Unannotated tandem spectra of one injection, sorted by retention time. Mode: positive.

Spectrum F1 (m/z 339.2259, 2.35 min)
top (over 70%): m/z 167.069
high (30 to 70%): m/z 107.047	149.059
mid (10 to 30%): m/z 168.071	301.164
low (up to 10%): m/z 87.046	109.099	121.065	123.094	137.054	140.961	152.090	155.108	193.159	203.018	220.920	248.140	250.142	261.175	263.857	266.134	267.085	279.120	280.940	281.073	321.240	322.095	322.193

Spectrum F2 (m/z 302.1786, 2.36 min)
top (over 70%): m/z 302.178
low (up to 10%): m/z 268.298	284.251

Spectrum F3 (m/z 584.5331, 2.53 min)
top (over 70%): m/z 584.534
mid (10 to 30%): m/z 184.168
low (up to 10%): m/z 174.129	185.176	268.177	327.213	328.298	352.329	524.811

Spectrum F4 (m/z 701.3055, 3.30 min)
top (over 70%): m/z 150.055
high (30 to 70%): m/z 269.091	287.101
mid (10 to 30%): m/z 267.173	295.167	641.288	701.312
low (up to 10%): m/z 151.058	192.063	211.113	249.162	268.175	270.094	277.159	288.102	296.168	313.177	581.266	642.282

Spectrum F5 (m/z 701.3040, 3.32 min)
top (over 70%): m/z 150.054
high (30 to 70%): m/z 269.090
mid (10 to 30%): m/z 267.175	287.101	295.168	701.308
low (up to 10%): m/z 151.059	249.164	270.091	277.158	296.170	313.178	581.261	641.288	642.287

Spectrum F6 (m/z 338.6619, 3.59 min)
top (over 70%): m/z 150.054
mid (10 to 30%): m/z 151.059	161.096	203.106	221.116	277.178	287.101
low (up to 10%): m/z 122.061	180.108	278.180	295.168	313.177

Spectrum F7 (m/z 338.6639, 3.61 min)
top (over 70%): m/z 150.055
mid (10 to 30%): m/z 161.096	277.176	287.102
low (up to 10%): m/z 151.057	203.104	221.116	269.091	295.166	313.180	337.104

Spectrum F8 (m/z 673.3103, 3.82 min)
top (over 70%): m/z 301.117
high (30 to 70%): m/z 164.070
mid (10 to 30%): m/z 302.119	673.310
low (up to 10%): m/z 165.073	313.176

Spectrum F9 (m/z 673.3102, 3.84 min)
top (over 70%): m/z 301.117
high (30 to 70%): m/z 164.070
mid (10 to 30%): m/z 302.119	673.310
low (up to 10%): m/z 165.072	313.177

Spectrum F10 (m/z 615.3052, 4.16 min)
top (over 70%): m/z 301.117
high (30 to 70%): m/z 164.070
mid (10 to 30%): m/z 302.119	615.305
low (up to 10%): m/z 165.073

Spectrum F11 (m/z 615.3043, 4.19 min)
top (over 70%): m/z 301.118
high (30 to 70%): m/z 164.070
mid (10 to 30%): m/z 302.120	615.307
low (up to 10%): m/z 165.073

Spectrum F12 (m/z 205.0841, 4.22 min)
top (over 70%): m/z 149.024
high (30 to 70%): m/z 181.010
mid (10 to 30%): m/z 91.875	98.987	104.046	143.941	144.989	145.102	177.029	186.108
low (up to 10%): m/z 84.957	116.999	141.124	143.005	143.126	144.956	145.973	146.059	147.056	148.031	159.104	163.004	169.116	186.046	187.132	187.913

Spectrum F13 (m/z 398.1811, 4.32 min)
top (over 70%): m/z 269.090
high (30 to 70%): m/z 120.044	150.055
mid (10 to 30%): m/z 270.095	295.170
low (up to 10%): m/z 121.049	121.099	132.046	151.056	251.082	277.158	287.105	313.181

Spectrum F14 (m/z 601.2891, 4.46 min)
top (over 70%): m/z 134.060
high (30 to 70%): m/z 150.054	253.096	271.108
mid (10 to 30%): m/z 135.063	287.102	295.166
low (up to 10%): m/z 120.043	151.058	152.068	171.116	183.117	199.117	211.109	225.122	227.105	227.145	254.099	267.175	272.114	277.159	285.184	288.106	296.172	313.179	565.260	583.289	601.292

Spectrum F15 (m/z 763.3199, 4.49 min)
top (over 70%): m/z 254.080
high (30 to 70%): m/z 391.128
mid (10 to 30%): m/z 255.083	256.059	295.169	313.178
low (up to 10%): m/z 105.034	148.075	267.174	277.157	373.117	392.134	434.170

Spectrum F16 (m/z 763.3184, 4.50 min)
top (over 70%): m/z 254.081
high (30 to 70%): m/z 391.129
mid (10 to 30%): m/z 255.083	256.060	295.167	313.177	392.132
low (up to 10%): m/z 148.076	267.174	277.157	373.118	434.169

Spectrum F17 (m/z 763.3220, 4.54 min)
top (over 70%): m/z 254.080
high (30 to 70%): m/z 391.128
mid (10 to 30%): m/z 255.082	256.059	295.168	313.177
low (up to 10%): m/z 105.035	148.075	267.173	269.090	277.160	373.116	392.131	432.213

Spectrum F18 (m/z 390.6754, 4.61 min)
top (over 70%): m/z 254.080
mid (10 to 30%): m/z 105.034	255.081
low (up to 10%): m/z 149.023	150.055	267.171	269.089	295.168	313.180	373.116

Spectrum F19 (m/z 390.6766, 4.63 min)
top (over 70%): m/z 254.080
mid (10 to 30%): m/z 105.035	255.084
low (up to 10%): m/z 149.023	150.054	256.084	269.091	295.167	313.180

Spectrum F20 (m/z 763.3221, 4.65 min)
top (over 70%): m/z 254.081
high (30 to 70%): m/z 391.128
mid (10 to 30%): m/z 255.084	256.059	295.168	392.131
low (up to 10%): m/z 267.172	269.093	277.158	313.179	373.117

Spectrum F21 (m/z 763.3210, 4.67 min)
top (over 70%): m/z 254.080
high (30 to 70%): m/z 391.128
mid (10 to 30%): m/z 255.084	256.060	295.167	313.178
low (up to 10%): m/z 120.045	267.173	269.091	277.157	373.119	392.132	432.216

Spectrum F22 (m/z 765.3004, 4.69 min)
top (over 70%): m/z 256.059
high (30 to 70%): m/z 254.080	295.167
mid (10 to 30%): m/z 120.044	255.079	257.062	267.173	277.156	296.172	313.178	391.127
low (up to 10%): m/z 138.055	225.125	227.106	249.162	253.121	268.178	314.180	319.169	337.180	355.188	373.114	373.200	375.095	392.130	414.206	432.214

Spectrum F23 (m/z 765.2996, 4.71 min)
top (over 70%): m/z 256.059
high (30 to 70%): m/z 254.080	295.168
mid (10 to 30%): m/z 120.044	255.079	257.062	267.172	313.178	391.127	432.214
low (up to 10%): m/z 138.055	225.125	227.105	249.161	253.120	268.175	277.158	296.170	314.181	319.169	355.188	373.199	375.096	392.129	414.205

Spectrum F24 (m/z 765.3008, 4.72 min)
top (over 70%): m/z 256.059
high (30 to 70%): m/z 295.168
mid (10 to 30%): m/z 120.044	254.080	255.076	257.061	267.172	313.178
low (up to 10%): m/z 138.055	225.125	227.105	268.177	277.157	296.170	314.180	319.166	355.190	373.201	375.094	391.128	414.204	432.214

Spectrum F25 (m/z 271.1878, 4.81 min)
top (over 70%): m/z 99.044
mid (10 to 30%): m/z 113.066
low (up to 10%): m/z 81.037	88.982	105.070	111.118	113.133	124.084	131.987	133.101	141.058	141.079	150.930	152.005	153.094	165.990	168.042	170.959	172.089	179.108	184.104	189.166	210.971	211.110	230.992	235.153	244.147	253.216

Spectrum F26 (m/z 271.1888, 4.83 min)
top (over 70%): m/z 99.044
mid (10 to 30%): m/z 83.023	152.006	210.963	211.044
low (up to 10%): m/z 82.947	100.054	109.025	109.104	141.058	142.079	142.950	147.113	149.063	150.930	151.008	152.927	162.051	167.116	168.950	171.125	193.005	194.934	197.119	210.106	245.980	253.219	255.139

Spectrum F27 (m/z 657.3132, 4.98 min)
top (over 70%): m/z 164.070	301.117
high (30 to 70%): m/z 657.316
mid (10 to 30%): m/z 269.190	279.175	283.106	295.168	297.183	302.122	313.179
low (up to 10%): m/z 120.045	138.053	147.114	150.055	159.079	165.071	209.134	211.111	229.122	249.164	251.178	255.136	270.191	277.155	296.172	298.190	314.182	597.297

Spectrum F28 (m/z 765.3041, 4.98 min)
top (over 70%): m/z 255.075	256.060
high (30 to 70%): m/z 313.179
mid (10 to 30%): m/z 120.045	257.062	295.169	314.182
low (up to 10%): m/z 138.054	253.121	255.135	267.172	277.159	296.176	355.190	414.205	432.218	510.251

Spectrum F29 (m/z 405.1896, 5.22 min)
top (over 70%): m/z 134.060
mid (10 to 30%): m/z 135.062	150.055	269.090	283.107	295.167
low (up to 10%): m/z 267.171	270.091	277.156	284.111	287.099	313.180	402.147

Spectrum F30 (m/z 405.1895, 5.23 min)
top (over 70%): m/z 134.060
mid (10 to 30%): m/z 135.063	150.055	269.090	283.106	287.102	295.168
low (up to 10%): m/z 225.128	270.092	277.158	284.108	313.177	402.147

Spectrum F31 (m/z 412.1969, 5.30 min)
top (over 70%): m/z 148.075
mid (10 to 30%): m/z 295.166
low (up to 10%): m/z 149.077	150.057	271.156	277.155

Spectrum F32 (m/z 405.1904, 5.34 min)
top (over 70%): m/z 134.060
mid (10 to 30%): m/z 135.063	150.055	269.091	283.107	287.101	295.167
low (up to 10%): m/z 239.112	267.172	270.092	277.157	284.109	296.169	313.179	402.142

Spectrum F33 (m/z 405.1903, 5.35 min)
top (over 70%): m/z 134.060
mid (10 to 30%): m/z 135.063	150.054	269.091	283.106	287.101	295.167
low (up to 10%): m/z 267.172	270.094	277.157	284.110	296.172	313.178	402.143

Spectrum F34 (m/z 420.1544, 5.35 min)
top (over 70%): m/z 134.059
high (30 to 70%): m/z 283.106
mid (10 to 30%): m/z 85.102	89.064	106.967	133.085	148.077	150.055	159.102	163.116	165.107	176.099	179.103	183.950	225.072	239.145	255.139	269.097	277.147	348.212	352.823	352.984	359.218	359.267	359.308	363.208	382.864	418.227

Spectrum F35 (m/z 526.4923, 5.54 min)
top (over 70%): m/z 526.494
high (30 to 70%): m/z 152.070
mid (10 to 30%): m/z 134.059	313.179
low (up to 10%): m/z 153.073	184.169	225.123	295.170	314.183	315.183	465.333	509.404	524.265

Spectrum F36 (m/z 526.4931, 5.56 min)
top (over 70%): m/z 152.070	526.494
high (30 to 70%): m/z 313.178
mid (10 to 30%): m/z 134.059	153.074	314.179
low (up to 10%): m/z 135.062	152.095	184.168	267.173	295.170	509.400

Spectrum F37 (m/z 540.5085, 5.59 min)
top (over 70%): m/z 540.509
mid (10 to 30%): m/z 184.169
low (up to 10%): m/z 185.172	357.346

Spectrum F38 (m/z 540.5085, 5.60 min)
top (over 70%): m/z 540.510
mid (10 to 30%): m/z 184.169
low (up to 10%): m/z 185.173	357.347

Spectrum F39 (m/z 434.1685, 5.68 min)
top (over 70%): m/z 148.076
high (30 to 70%): m/z 168.034	383.326	434.168
mid (10 to 30%): m/z 149.082	167.042	290.200	343.104	384.342	401.341
low (up to 10%): m/z 109.101	128.117	147.132	170.037	189.087	198.100	201.133	253.162	332.901	335.166	373.270	376.141	379.288	396.281	397.269	399.414	416.152	416.178

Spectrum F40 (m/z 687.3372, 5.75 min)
top (over 70%): m/z 257.091
high (30 to 70%): m/z 120.044
mid (10 to 30%): m/z 121.045	258.091	295.166	313.175	314.181	629.286	630.282
low (up to 10%): m/z 92.053	239.083	240.063	257.149	267.170	432.208	611.260

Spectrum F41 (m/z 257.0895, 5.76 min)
top (over 70%): m/z 120.044
high (30 to 70%): m/z 257.090
mid (10 to 30%): m/z 109.097	117.054	121.099	123.116	159.016	166.171	177.031	190.985	195.034	196.992	197.096	197.116	208.001	209.061	214.095	216.106	223.200	234.972	239.187	241.217
low (up to 10%): m/z 127.035	133.085	163.075	198.097	241.143

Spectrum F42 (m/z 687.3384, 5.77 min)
top (over 70%): m/z 257.090
high (30 to 70%): m/z 120.045	313.177
mid (10 to 30%): m/z 240.065	258.093	295.171	629.279
low (up to 10%): m/z 121.047	239.079	253.130	267.172	277.154	314.181	355.195	432.210	630.284	630.314

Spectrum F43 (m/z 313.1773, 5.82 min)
top (over 70%): m/z 313.173
mid (10 to 30%): m/z 95.085	99.044	109.100	117.073	123.133	139.112	141.126	147.043	149.055	155.107	161.103	163.074	177.029	178.165	187.145	203.136	213.008	232.011	238.186	239.215	242.126	244.047	251.225	254.159	277.157	283.166	295.162

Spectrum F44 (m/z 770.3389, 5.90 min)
top (over 70%): m/z 456.151	770.341
high (30 to 70%): m/z 399.093
mid (10 to 30%): m/z 240.063	457.153
low (up to 10%): m/z 120.043	160.037	188.071	241.067	267.174	268.176	295.167	296.173	400.099

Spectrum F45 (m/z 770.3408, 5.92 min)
top (over 70%): m/z 456.152	770.341
high (30 to 70%): m/z 399.094
mid (10 to 30%): m/z 240.064	457.154
low (up to 10%): m/z 120.045	188.067	241.068	267.174	295.170	296.172	400.100	433.219	456.220	458.158

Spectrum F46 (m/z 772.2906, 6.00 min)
top (over 70%): m/z 399.094	456.152	770.341
high (30 to 70%): m/z 457.155	772.291
mid (10 to 30%): m/z 400.097
low (up to 10%): m/z 148.077	160.034	188.068	395.182	401.100	458.162

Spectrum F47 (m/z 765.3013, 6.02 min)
top (over 70%): m/z 256.060
high (30 to 70%): m/z 313.179
mid (10 to 30%): m/z 257.063	295.168	314.182
low (up to 10%): m/z 120.045	240.065	267.173	277.157	296.170	355.189	432.218	510.249

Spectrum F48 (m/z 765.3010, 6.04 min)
top (over 70%): m/z 256.060
high (30 to 70%): m/z 313.179
mid (10 to 30%): m/z 257.062	295.168	314.181
low (up to 10%): m/z 120.045	267.172	277.158	296.171	355.189	510.250

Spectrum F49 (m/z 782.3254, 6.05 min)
top (over 70%): m/z 256.059
high (30 to 70%): m/z 313.179
mid (10 to 30%): m/z 257.062	295.169
low (up to 10%): m/z 277.161	314.182	355.189	450.226	510.248

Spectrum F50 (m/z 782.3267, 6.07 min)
top (over 70%): m/z 256.059
high (30 to 70%): m/z 313.178
mid (10 to 30%): m/z 257.061	295.167
low (up to 10%): m/z 314.183	355.189	450.224	510.248

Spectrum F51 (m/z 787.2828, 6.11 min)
top (over 70%): m/z 787.281
high (30 to 70%): m/z 395.181	415.088
mid (10 to 30%): m/z 256.058	335.161	416.094
low (up to 10%): m/z 148.075	160.034	257.064	258.060	295.068	295.170	296.065	296.169	313.176	314.177	315.182	336.162	395.232	396.184	434.169	472.131	473.125

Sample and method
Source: Euphorbia milii
MS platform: Maxis II q-TOF
Preparation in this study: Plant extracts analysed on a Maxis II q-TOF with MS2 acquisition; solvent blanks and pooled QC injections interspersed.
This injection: material: stem
Dataset: Various plant parts
